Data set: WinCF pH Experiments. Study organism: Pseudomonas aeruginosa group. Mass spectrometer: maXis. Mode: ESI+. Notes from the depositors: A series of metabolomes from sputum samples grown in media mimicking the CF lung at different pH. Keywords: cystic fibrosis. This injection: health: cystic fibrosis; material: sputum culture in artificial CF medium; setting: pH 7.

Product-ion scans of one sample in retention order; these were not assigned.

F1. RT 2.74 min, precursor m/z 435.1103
ms2 = [(51.062,13),(111.071,12),(112.048,28),(113.058,15),(126.067,12),(136.060,100),(136.087,13),(137.062,24),(142.052,14),(147.078,14),(152.022,17),(152.057,29),(156.106,14),(164.958,13),(175.118,16),(190.032,12),(216.089,22),(219.131,18),(222.979,12),(304.174,15),(321.206,12),(322.822,12),(323.075,13),(335.097,14),(343.965,14),(377.662,15),(386.068,13),(421.187,12)]

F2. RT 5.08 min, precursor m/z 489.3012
ms2 = [(110.103,11),(119.087,10),(183.115,9),(184.151,9),(209.125,10),(244.132,10),(254.159,9),(279.984,10),(304.246,11),(320.230,9),(331.215,11),(349.004,11),(382.347,10),(413.271,37),(414.274,29),(431.282,12),(445.533,9),(446.095,12),(446.982,9),(466.205,9),(468.289,9),(470.292,28),(470.377,10),(472.294,12),(484.209,9),(486.503,9),(487.038,10),(489.301,100)]

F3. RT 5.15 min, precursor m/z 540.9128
ms2 = [(153.001,19),(155.037,16),(174.054,14),(182.069,15),(201.958,15),(210.063,47),(210.101,15),(218.951,16),(269.107,14),(274.037,14),(277.151,14),(286.972,15),(299.100,13),(329.163,17),(351.158,20),(352.952,40),(354.947,67),(355.954,22),(379.032,100),(380.035,19),(381.030,66),(382.031,15),(444.930,15),(444.975,13),(459.943,14),(538.245,15),(538.916,29),(540.912,18)]

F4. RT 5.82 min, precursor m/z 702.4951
ms2 = [(86.095,7),(119.905,9),(137.088,13),(164.116,7),(184.070,7),(193.996,7),(197.020,7),(212.140,9),(227.199,8),(277.177,7),(279.190,7),(288.289,100),(289.292,25),(290.287,7),(291.197,7),(301.293,8),(309.183,7),(321.930,8),(391.092,7),(397.918,7),(403.117,7),(408.178,8),(411.026,7),(420.225,7),(445.022,7),(448.879,7),(494.017,7),(549.021,7)]

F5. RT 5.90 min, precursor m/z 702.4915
ms2 = [(109.146,8),(118.101,8),(119.083,7),(184.075,9),(184.083,8),(187.169,7),(202.032,7),(216.099,7),(237.139,6),(264.259,6),(266.289,6),(281.134,7),(288.249,7),(288.290,100),(289.297,19),(303.149,7),(303.236,10),(315.154,8),(326.195,6),(339.246,7),(340.153,6),(341.004,7),(385.206,7),(398.069,6),(439.133,6),(463.322,6),(475.076,7),(605.538,9)]

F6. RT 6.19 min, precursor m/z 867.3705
ms2 = [(137.071,9),(147.061,12),(159.083,10),(204.088,18),(235.110,10),(251.145,14),(259.171,11),(265.155,13),(273.134,12),(279.146,9),(292.113,13),(315.298,12),(393.367,11),(413.059,10),(415.238,9),(437.110,10),(437.191,30),(437.225,10),(438.195,13),(451.143,11),(453.167,100),(453.236,12),(454.173,26),(455.375,12),(528.438,10),(532.142,9),(582.242,15),(592.314,12)]

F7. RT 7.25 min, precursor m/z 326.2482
ms2 = [(83.082,13),(119.083,14),(120.103,14),(138.137,12),(146.063,11),(147.115,12),(152.062,13),(153.069,11),(159.067,86),(160.073,13),(171.080,13),(172.075,96),(173.081,56),(183.077,12),(184.073,42),(185.080,20),(186.088,11),(186.215,11),(192.085,11),(198.090,17),(200.111,12),(213.131,11),(229.108,12),(233.164,12),(264.270,15),(280.300,12),(310.302,11),(326.247,100)]

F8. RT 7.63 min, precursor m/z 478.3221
ms2 = [(122.067,10),(124.021,8),(132.045,8),(137.144,11),(152.074,7),(155.005,7),(155.106,8),(172.040,12),(175.115,11),(184.070,8),(196.094,8),(196.178,10),(203.061,7),(211.087,8),(215.060,8),(279.143,8),(281.069,11),(339.286,9),(384.332,8),(389.364,8),(395.222,8),(399.843,9),(420.274,11),(423.299,9),(449.276,10),(456.390,8),(476.355,7),(478.318,100)]

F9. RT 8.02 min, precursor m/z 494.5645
ms2 = [(123.064,10),(130.090,12),(133.065,10),(135.082,12),(137.046,11),(142.944,10),(147.044,9),(164.929,9),(177.085,11),(179.184,9),(184.073,9),(209.133,10),(216.122,11),(234.114,9),(235.165,9),(242.293,14),(294.250,10),(333.149,10),(355.210,10),(358.214,9),(361.298,10),(364.274,8),(439.849,8),(441.806,9),(449.388,10),(454.332,10),(475.469,12),(494.563,100)]

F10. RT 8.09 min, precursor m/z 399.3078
ms2 = [(83.091,12),(109.098,11),(117.156,14),(118.091,13),(121.059,10),(121.101,28),(123.082,12),(124.083,12),(137.132,10),(147.076,11),(149.099,13),(151.149,13),(153.128,10),(157.086,10),(157.106,12),(172.132,10),(184.074,12),(197.143,12),(198.182,14),(213.134,15),(296.312,11),(298.305,11),(301.145,11),(337.332,12),(361.246,11),(380.387,11),(397.377,11),(399.310,100)]

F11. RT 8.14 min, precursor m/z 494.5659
ms2 = [(99.082,6),(137.104,7),(149.108,6),(168.129,8),(169.076,7),(173.048,7),(175.115,7),(184.065,6),(184.080,8),(209.094,8),(217.108,7),(237.228,7),(239.237,6),(243.288,8),(285.194,8),(328.735,7),(366.064,7),(373.295,6),(396.381,7),(401.248,7),(411.332,7),(413.325,8),(437.198,7),(450.292,7),(462.330,6),(475.462,7),(491.242,6),(494.566,100)]

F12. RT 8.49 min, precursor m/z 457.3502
ms2 = [(84.082,7),(113.134,8),(116.053,7),(116.105,7),(123.110,6),(135.084,6),(139.132,9),(150.124,6),(156.142,13),(169.047,7),(172.085,6),(174.088,9),(174.149,11),(177.120,6),(184.076,6),(192.163,7),(196.869,8),(215.092,7),(244.076,6),(248.161,7),(261.131,8),(270.225,8),(332.171,7),(375.321,7),(393.336,6),(415.095,7),(454.500,8),(457.350,100)]

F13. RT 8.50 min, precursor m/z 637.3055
ms2 = [(89.111,11),(91.037,12),(162.093,11),(184.065,11),(239.047,22),(261.221,11),(264.266,13),(285.328,12),(297.143,11),(335.293,13),(337.024,31),(337.292,12),(339.283,21),(351.249,17),(351.311,14),(353.265,14),(380.263,13),(393.086,65),(394.099,15),(495.403,12),(525.183,31),(526.185,18),(581.243,100),(581.331,11),(582.248,34),(583.249,17),(635.468,13),(637.308,21)]

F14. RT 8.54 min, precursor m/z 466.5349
ms2 = [(67.976,11),(83.088,15),(109.098,17),(124.080,10),(139.011,13),(139.090,10),(140.069,16),(145.106,10),(157.076,9),(162.053,11),(168.090,13),(169.052,11),(177.130,11),(199.053,18),(209.189,10),(213.004,13),(219.207,10),(242.281,13),(265.174,12),(286.948,10),(292.202,13),(301.293,11),(369.219,9),(413.351,11),(425.297,10),(437.427,14),(452.449,10),(466.533,100)]

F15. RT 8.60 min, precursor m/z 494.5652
ms2 = [(97.104,3),(99.112,3),(110.101,3),(112.051,3),(137.134,2),(163.109,3),(164.032,2),(169.158,2),(184.076,4),(189.069,3),(213.065,3),(242.282,4),(247.232,2),(258.970,4),(262.105,3),(268.099,2),(268.293,5),(270.312,4),(283.180,3),(331.233,3),(365.216,3),(433.312,3),(439.506,2),(441.790,3),(446.402,3),(463.839,3),(479.396,2),(494.566,100)]

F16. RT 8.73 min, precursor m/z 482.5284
ms2 = [(86.094,12),(95.089,20),(112.047,11),(123.117,13),(177.115,12),(198.149,12),(215.176,11),(223.133,11),(252.277,11),(254.292,23),(258.277,24),(259.127,14),(282.312,13),(283.315,12),(308.299,11),(324.292,13),(339.281,11),(349.261,15),(353.183,11),(385.303,11),(391.131,11),(391.371,13),(403.353,14),(421.273,12),(452.435,12),(465.533,12),(480.558,38),(482.525,100)]

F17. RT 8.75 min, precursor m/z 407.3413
ms2 = [(82.063,8),(93.067,8),(95.082,8),(96.082,8),(109.100,10),(124.999,8),(125.086,9),(136.084,8),(158.112,8),(182.091,8),(184.072,21),(185.074,9),(185.097,8),(205.157,9),(207.106,8),(212.134,8),(247.020,10),(251.079,9),(264.267,23),(304.895,11),(307.152,9),(313.068,10),(320.757,8),(330.290,8),(373.321,9),(387.319,8),(405.278,8),(407.342,100)]

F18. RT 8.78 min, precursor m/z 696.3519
ms2 = [(184.073,7),(525.178,8),(552.531,9),(581.244,46),(582.246,10),(637.305,45),(638.310,14),(639.306,7),(659.288,100),(660.292,10),(661.290,5)]

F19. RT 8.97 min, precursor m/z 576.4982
ms2 = [(85.104,14),(88.075,17),(104.103,13),(114.918,15),(114.995,17),(126.130,15),(129.054,14),(140.075,13),(184.074,35),(187.111,14),(205.100,14),(219.176,64),(227.207,21),(237.218,14),(259.169,13),(261.153,15),(279.166,18),(291.233,13),(298.310,100),(299.316,16),(301.145,16),(316.334,15),(342.193,16),(493.336,14),(555.283,14),(560.514,13),(573.491,16),(576.492,92)]

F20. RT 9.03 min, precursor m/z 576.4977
ms2 = [(84.045,13),(104.105,30),(120.042,16),(124.045,16),(133.098,13),(140.079,18),(163.110,13),(170.114,14),(178.166,14),(184.073,64),(211.088,15),(219.173,78),(251.159,13),(262.141,15),(265.272,15),(272.236,15),(286.175,15),(289.206,16),(291.221,14),(298.313,100),(299.309,29),(323.263,14),(364.225,14),(494.212,14),(535.220,14),(540.323,16),(573.480,14),(576.499,88)]

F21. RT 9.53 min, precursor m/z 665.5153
ms2 = [(89.107,12),(113.093,9),(159.901,9),(172.131,9),(177.109,9),(186.078,15),(225.258,9),(227.069,11),(250.260,9),(252.283,9),(264.272,15),(265.210,10),(282.275,9),(285.243,9),(286.319,9),(298.280,12),(313.284,18),(354.233,10),(357.172,9),(383.284,9),(495.475,10),(522.489,34),(523.478,25),(523.611,9),(524.502,100),(525.510,44),(604.470,9),(663.374,9)]

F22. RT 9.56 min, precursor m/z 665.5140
ms2 = [(95.087,17),(100.042,17),(185.086,15),(189.088,14),(223.205,16),(241.116,15),(254.251,18),(260.187,16),(264.268,49),(281.170,15),(284.288,21),(312.288,15),(326.316,34),(331.197,17),(336.165,16),(361.314,22),(376.250,16),(391.277,16),(519.445,16),(522.494,67),(522.621,18),(523.487,80),(524.502,100),(525.512,50),(526.498,15),(536.585,19),(610.528,17),(630.632,15)]

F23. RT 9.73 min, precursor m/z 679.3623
ms2 = [(159.078,13),(180.109,12),(184.108,31),(213.165,19),(215.141,15),(223.053,37),(241.196,19),(271.207,15),(272.201,18),(279.112,37),(279.157,16),(280.121,14),(281.122,13),(297.131,16),(322.258,12),(335.176,38),(335.218,17),(453.128,19),(454.144,14),(493.416,14),(509.187,100),(510.195,24),(536.550,20),(565.247,47),(566.254,51),(621.312,71),(622.309,16),(643.294,50)]

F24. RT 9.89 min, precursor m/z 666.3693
ms2 = [(215.141,5),(223.053,6),(224.057,5),(264.269,8),(271.205,15),(279.114,18),(280.117,5),(335.176,17),(336.180,5),(433.153,12),(453.125,7),(454.126,6),(509.184,30),(510.191,11),(523.480,4),(565.248,21),(566.251,9),(621.311,100),(622.312,38),(623.318,10),(630.616,4),(666.366,6)]

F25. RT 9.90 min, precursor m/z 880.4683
ms2 = [(184.073,17),(258.148,6),(260.165,100),(261.167,22),(621.310,11),(622.314,4),(878.699,5)]

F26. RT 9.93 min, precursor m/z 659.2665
ms2 = [(121.068,7),(124.085,9),(177.091,11),(191.108,7),(215.145,10),(223.052,35),(243.177,10),(247.251,7),(264.265,14),(271.205,16),(279.115,23),(335.175,35),(336.172,7),(397.062,10),(399.379,9),(453.121,21),(509.184,60),(510.193,15),(522.489,8),(565.246,40),(566.255,18),(599.512,9),(621.311,100),(622.314,40),(643.289,22),(644.335,7),(657.633,8),(659.267,11)]

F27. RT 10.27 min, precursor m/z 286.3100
ms2 = [(92.047,11),(108.062,11),(118.081,13),(119.092,16),(130.067,13),(133.077,12),(146.060,42),(147.068,30),(148.084,11),(161.049,13),(167.047,15),(172.079,12),(174.106,13),(175.063,100),(184.073,17),(184.096,12),(186.052,53),(186.104,11),(187.058,40),(188.070,35),(189.082,11),(200.070,16),(201.080,20),(214.085,11),(227.104,17),(227.165,12),(255.177,12),(270.156,11)]

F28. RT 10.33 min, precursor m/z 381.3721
ms2 = [(56.896,81),(79.057,100),(82.934,61),(85.104,89),(106.063,65),(120.044,87),(121.105,66),(124.999,82),(130.065,69),(135.107,81),(144.082,73),(153.098,80),(163.150,70),(179.163,73),(184.069,72),(185.069,67),(197.098,78),(199.151,82),(206.126,63),(209.197,61),(229.189,75),(231.053,64),(235.217,78),(261.253,76),(280.127,63),(284.290,81),(311.315,83),(353.366,70)]

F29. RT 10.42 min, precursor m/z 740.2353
ms2 = [(89.103,8),(121.103,11),(125.001,8),(125.086,8),(151.151,8),(161.130,9),(164.008,10),(184.073,60),(185.075,22),(186.077,14),(260.164,8),(293.008,8),(347.034,17),(365.041,9),(497.381,8),(569.317,9),(598.646,12),(600.534,9),(601.519,15),(603.531,25),(699.210,100),(700.211,46),(700.500,8),(701.209,75),(702.212,25),(703.207,8),(719.226,14),(736.572,13)]

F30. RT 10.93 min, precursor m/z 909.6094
ms2 = [(85.111,9),(124.087,65),(125.090,7),(184.085,7),(206.138,8),(206.158,8),(227.199,7),(243.125,7),(244.194,7),(245.094,13),(245.139,7),(245.202,7),(246.149,8),(246.245,9),(247.167,100),(247.217,9),(248.169,22),(249.137,31),(250.132,8),(250.201,8),(251.117,7),(305.980,7),(361.412,7),(529.345,8),(686.444,7),(738.542,10),(739.536,9),(906.941,7)]

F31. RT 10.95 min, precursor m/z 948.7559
ms2 = [(87.044,7),(166.099,15),(167.076,8),(177.112,7),(270.069,7),(285.126,11),(285.145,8),(286.183,100),(286.270,8),(287.172,8),(288.196,51),(288.287,11),(289.197,14),(290.175,8),(325.030,8),(331.172,8),(370.347,8),(390.263,7),(551.331,12),(607.391,34),(607.447,8),(608.391,10),(647.356,8),(663.448,52),(663.533,9),(664.456,32),(665.466,9),(685.444,14)]

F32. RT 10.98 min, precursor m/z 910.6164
ms2 = [(112.089,10),(124.087,44),(162.073,8),(243.164,8),(244.118,9),(244.167,16),(244.275,9),(245.133,8),(245.183,8),(246.090,8),(246.145,16),(247.165,100),(248.173,23),(249.133,33),(250.124,9),(251.120,10),(252.094,9),(293.130,8),(305.982,14),(309.271,8),(322.009,8),(540.529,9),(598.282,8),(605.531,10),(685.426,10),(685.476,12),(851.676,8),(894.723,8)]

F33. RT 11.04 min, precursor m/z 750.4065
ms2 = [(84.084,5),(113.134,5),(124.999,5),(131.084,6),(184.073,100),(204.179,5),(241.234,5),(260.169,5),(291.085,5),(310.310,6),(361.269,7),(362.270,5),(392.290,13),(494.556,7),(510.562,5),(551.325,7),(563.356,5),(605.550,25),(606.553,19),(607.560,10),(709.381,100),(710.382,45),(711.379,36),(711.446,5),(711.676,5),(712.375,25),(747.852,11),(748.862,5)]

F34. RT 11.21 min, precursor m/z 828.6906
ms2 = [(184.073,100),(185.076,7),(252.269,5),(264.268,29),(282.278,5),(384.380,4),(618.611,6),(630.620,9),(631.620,12),(632.611,4),(642.587,5),(648.629,15),(649.623,7),(689.630,5),(810.675,13),(811.680,5),(813.671,6),(826.568,6)]

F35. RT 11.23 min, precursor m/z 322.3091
ms2 = [(77.995,10),(83.060,9),(86.960,9),(101.029,12),(109.033,9),(110.058,8),(124.071,9),(125.101,9),(144.154,9),(172.097,12),(174.137,11),(186.223,9),(188.069,10),(194.150,12),(208.166,8),(210.037,8),(210.123,14),(211.110,21),(218.201,11),(251.129,13),(259.174,9),(277.329,10),(278.061,9),(278.140,9),(279.199,11),(280.136,10),(319.697,10),(322.310,100)]

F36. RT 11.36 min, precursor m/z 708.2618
ms2 = [(89.060,10),(100.110,9),(101.077,9),(184.076,24),(226.139,10),(260.166,19),(279.312,9),(305.155,13),(360.275,10),(551.318,9),(563.538,17),(564.547,17),(565.504,18),(565.551,14),(566.558,14),(611.499,9),(663.448,51),(664.459,27),(665.450,10),(667.235,100),(667.313,12),(668.240,32),(669.234,62),(670.232,22),(685.229,11),(687.233,14),(705.613,14),(708.260,59)]

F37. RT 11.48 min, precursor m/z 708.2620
ms2 = [(101.070,25),(123.128,15),(184.075,13),(184.113,10),(193.072,9),(255.235,11),(279.063,9),(279.259,11),(286.307,10),(306.299,10),(419.382,11),(469.511,9),(562.267,10),(663.446,41),(667.237,100),(667.319,10),(668.247,16),(669.235,31),(670.240,23),(670.466,10),(671.470,9),(705.477,9),(705.590,12),(706.469,9),(706.538,14),(706.618,11),(706.707,12),(708.258,40)]

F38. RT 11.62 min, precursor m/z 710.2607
ms2 = [(111.116,13),(123.115,14),(133.105,13),(167.171,14),(193.166,12),(197.128,12),(252.094,14),(260.164,24),(299.028,15),(306.278,12),(329.250,13),(382.110,12),(419.227,14),(482.520,12),(496.260,13),(539.412,13),(552.333,18),(607.385,36),(651.211,20),(667.236,100),(668.244,72),(669.236,57),(670.236,21),(670.319,13),(687.243,21),(707.469,12),(708.276,15),(708.631,12)]

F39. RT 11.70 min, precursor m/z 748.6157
ms2 = [(125.006,9),(151.179,11),(184.074,100),(186.080,11),(205.115,10),(211.166,9),(229.109,12),(233.171,9),(320.015,10),(421.442,10),(482.529,10),(484.294,11),(494.559,13),(583.459,12),(603.539,21),(605.552,80),(606.558,46),(607.558,31),(608.557,10),(629.581,9),(709.392,10),(738.905,9),(745.594,14),(745.639,12),(746.614,34),(746.716,15),(746.854,25),(748.612,17)]

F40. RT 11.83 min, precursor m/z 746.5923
ms2 = [(95.089,9),(121.063,7),(125.088,9),(182.196,7),(183.117,8),(184.074,100),(184.101,7),(247.170,9),(256.275,11),(293.205,8),(298.196,7),(308.289,7),(404.304,8),(460.848,8),(464.318,12),(466.536,11),(518.051,9),(521.109,9),(603.533,25),(604.541,18),(605.549,60),(606.548,41),(606.638,9),(607.568,21),(608.547,13),(743.616,12),(744.493,8),(744.824,12)]

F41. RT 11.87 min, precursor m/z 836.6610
ms2 = [(86.095,19),(132.104,19),(161.075,17),(183.214,14),(184.074,88),(185.073,19),(211.091,16),(225.214,15),(237.041,19),(255.229,15),(259.230,16),(288.196,16),(311.312,14),(317.268,15),(327.741,14),(334.243,14),(361.288,16),(385.265,17),(452.486,17),(483.545,16),(494.564,36),(496.566,18),(655.640,15),(660.612,14),(765.645,15),(824.778,16),(834.675,15),(836.660,100)]

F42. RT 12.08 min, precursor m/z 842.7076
ms2 = [(95.088,19),(101.061,13),(103.075,11),(121.105,13),(178.121,13),(184.073,100),(247.248,12),(264.272,43),(265.272,12),(290.004,10),(292.300,11),(295.234,13),(346.347,11),(460.493,12),(495.574,10),(590.483,11),(633.625,11),(644.636,21),(645.643,14),(662.644,20),(662.753,11),(663.649,25),(664.654,11),(780.581,12),(824.715,24),(839.686,13),(840.657,13),(840.842,11)]

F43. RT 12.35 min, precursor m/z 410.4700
ms2 = [(97.109,14),(101.070,14),(107.085,10),(119.085,13),(124.089,14),(130.158,10),(149.030,10),(169.104,10),(171.090,9),(175.049,11),(184.072,12),(195.085,10),(207.069,11),(226.252,10),(227.129,15),(228.191,10),(253.139,10),(306.180,12),(313.155,12),(317.212,10),(322.118,10),(351.317,10),(353.343,12),(369.234,10),(377.340,11),(382.109,11),(396.162,12),(410.473,100)]

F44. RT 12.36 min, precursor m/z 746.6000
ms2 = [(50.028,8),(101.068,9),(120.967,8),(124.085,8),(150.099,7),(174.179,10),(179.183,8),(184.072,100),(211.177,8),(361.267,11),(370.851,8),(419.256,8),(454.493,8),(480.511,10),(481.530,8),(483.526,8),(536.567,11),(537.501,7),(576.547,8),(603.529,31),(605.548,42),(606.556,11),(617.505,7),(684.528,7),(744.569,15),(744.612,11),(744.821,13),(746.597,61)]

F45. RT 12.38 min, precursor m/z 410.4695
ms2 = [(88.910,13),(97.064,10),(101.068,10),(106.075,8),(119.087,10),(133.065,8),(156.132,11),(176.104,10),(179.183,12),(198.189,10),(200.176,10),(212.240,11),(217.151,17),(226.174,13),(243.287,10),(247.203,11),(252.115,11),(253.066,9),(254.285,8),(293.234,8),(295.926,9),(296.155,8),(313.172,9),(329.288,8),(363.241,8),(367.188,10),(394.208,8),(410.468,100)]

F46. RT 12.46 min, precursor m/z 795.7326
ms2 = [(85.108,9),(165.099,13),(175.097,9),(184.075,59),(185.076,10),(188.103,11),(198.978,9),(228.111,9),(248.209,10),(249.228,9),(260.165,100),(261.168,24),(271.237,10),(279.167,10),(286.182,15),(286.324,9),(288.202,9),(314.209,13),(340.205,9),(455.500,10),(508.540,14),(536.570,24),(537.574,17),(607.561,15),(674.629,10),(736.522,10),(746.402,9),(757.642,10)]

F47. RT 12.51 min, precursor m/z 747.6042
ms2 = [(129.832,11),(155.045,10),(166.062,9),(184.074,100),(189.104,10),(211.163,9),(267.169,9),(271.177,9),(273.118,8),(311.248,9),(389.309,9),(441.673,9),(480.526,16),(504.315,9),(521.784,8),(604.537,9),(605.550,55),(605.664,9),(606.556,15),(607.545,13),(647.591,10),(735.626,9),(743.661,10),(744.575,12),(744.583,12),(744.829,11),(745.835,10),(747.612,23)]

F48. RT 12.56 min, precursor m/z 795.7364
ms2 = [(95.085,10),(104.103,9),(144.085,13),(145.991,10),(165.157,9),(184.072,56),(235.029,8),(258.154,11),(260.165,100),(260.209,8),(261.169,20),(286.180,16),(288.191,12),(290.177,9),(300.193,18),(314.214,11),(460.413,9),(461.352,10),(498.349,10),(508.542,13),(521.586,9),(523.599,17),(536.585,11),(573.476,9),(600.501,9),(605.578,8),(735.515,9),(793.769,11)]

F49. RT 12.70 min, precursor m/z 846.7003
ms2 = [(97.099,14),(124.091,13),(184.072,100),(185.080,13),(197.136,12),(264.264,15),(286.201,14),(313.268,11),(314.217,23),(378.164,13),(381.301,11),(445.050,12),(480.518,11),(494.554,12),(536.594,11),(618.597,11),(661.608,22),(666.635,26),(667.634,13),(684.652,36),(685.645,26),(704.808,11),(712.428,11),(827.837,11),(842.578,15),(843.500,11),(843.784,22),(844.460,12)]

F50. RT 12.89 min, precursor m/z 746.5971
ms2 = [(81.069,17),(98.985,14),(101.069,14),(135.054,16),(175.134,14),(178.103,14),(184.073,100),(203.192,14),(207.124,13),(208.112,13),(213.113,16),(214.131,14),(304.275,15),(336.956,14),(337.270,18),(364.256,15),(466.021,16),(495.397,14),(604.404,15),(605.549,87),(605.605,19),(606.551,46),(607.557,29),(667.234,14),(675.609,15),(744.606,20),(744.835,14),(746.605,58)]

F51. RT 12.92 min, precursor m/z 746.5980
ms2 = [(122.074,10),(148.979,9),(184.073,100),(184.141,8),(208.106,12),(209.154,8),(210.116,8),(308.310,8),(334.825,10),(339.292,8),(341.338,9),(377.335,8),(410.467,9),(478.319,10),(508.541,9),(538.601,10),(564.552,9),(604.530,12),(605.550,54),(606.557,34),(606.654,8),(607.560,15),(633.581,12),(742.566,9),(743.565,11),(743.668,12),(743.775,8),(744.831,9)]

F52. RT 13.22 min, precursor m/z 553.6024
ms2 = [(45.920,16),(101.069,11),(133.105,15),(150.139,13),(155.015,13),(181.060,11),(198.113,13),(207.118,11),(230.148,16),(265.126,12),(265.198,13),(268.064,12),(286.125,14),(294.951,13),(296.314,14),(298.350,15),(299.319,17),(307.187,12),(311.307,22),(460.272,13),(461.557,15),(508.463,11),(508.543,100),(509.550,44),(510.549,21),(516.329,13),(550.632,17),(551.626,14)]

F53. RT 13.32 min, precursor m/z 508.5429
ms2 = [(85.102,14),(133.027,12),(168.010,12),(168.066,15),(174.939,15),(176.927,12),(183.873,15),(184.074,17),(185.045,15),(225.019,13),(241.972,12),(254.293,22),(256.254,11),(259.012,12),(285.129,18),(286.309,15),(316.952,14),(318.224,15),(320.995,17),(325.829,14),(331.110,16),(362.841,15),(367.335,12),(397.378,12),(410.232,14),(412.183,13),(492.555,14),(508.544,100)]
